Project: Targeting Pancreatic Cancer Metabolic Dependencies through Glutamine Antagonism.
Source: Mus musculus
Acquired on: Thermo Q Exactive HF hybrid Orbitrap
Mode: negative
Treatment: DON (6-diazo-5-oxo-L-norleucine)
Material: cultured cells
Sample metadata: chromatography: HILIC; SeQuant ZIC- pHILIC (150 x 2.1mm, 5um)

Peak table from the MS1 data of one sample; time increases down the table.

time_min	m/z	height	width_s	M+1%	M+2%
27.53	167.0570	2.9e4	30	-	-
27.57	178.9331	2.9e4	51	-	-
27.60	76.9812	3.0e4	30	-	-
27.76	94.9624	7.4e4	7	-	-
27.76	91.0049	3.7e4	8	-	-
27.80	172.9150	3.1e4	10	-	-
27.83	114.9351	1.2e5	14	-	-
27.83	91.0368	5.6e4	23	-	-
27.85	172.9972	3.5e4	19	-	-
27.85	166.0912	2.7e4	19	-	-
27.90	125.8988	6.9e4	25	-	-
27.92	120.9711	4.3e4	88	-	-
27.97	155.9464	3.5e4	21	-	-
27.99	121.8896	2.8e4	17	-	-
28.04	94.9628	1.2e5	17	-	-
28.04	167.0570	3.2e4	44	-	-
28.06	93.0177	4.7e4	71	-	-
28.10	94.9963	1.2e5	18	-	-
28.10	172.9984	4.5e4	34	-	-
28.10	166.0924	3.1e4	26	-	-
28.10	194.9391	3.0e4	157	-	-
28.10	76.9812	2.9e4	25	-	-
28.13	155.9458	3.4e4	152	-	-
28.15	91.0368	5.8e4	25	-	-
28.17	121.8905	2.7e4	15	-	-
28.22	94.9630	1.1e5	12	-	-
28.24	114.9351	1.2e5	21	-	-
28.33	94.9963	1.1e5	18	-	-
28.33	91.0366	5.6e4	10	-	-
28.36	125.8987	6.9e4	12	-	-
28.45	94.9624	1.0e5	10	-	-
28.45	167.0570	3.7e4	35	-	-
28.45	166.0138	2.8e4	14	-	-
28.45	191.0188	2.8e4	121	-	-
28.47	114.9351	1.1e5	7	-	-
28.47	125.8988	6.3e4	16	-	-
28.47	155.9463	3.0e4	63	-	-
28.52	121.8912	2.7e4	11	-	-
28.56	165.0186	5.6e4	42	-	-
28.56	172.9163	4.0e4	11	-	-
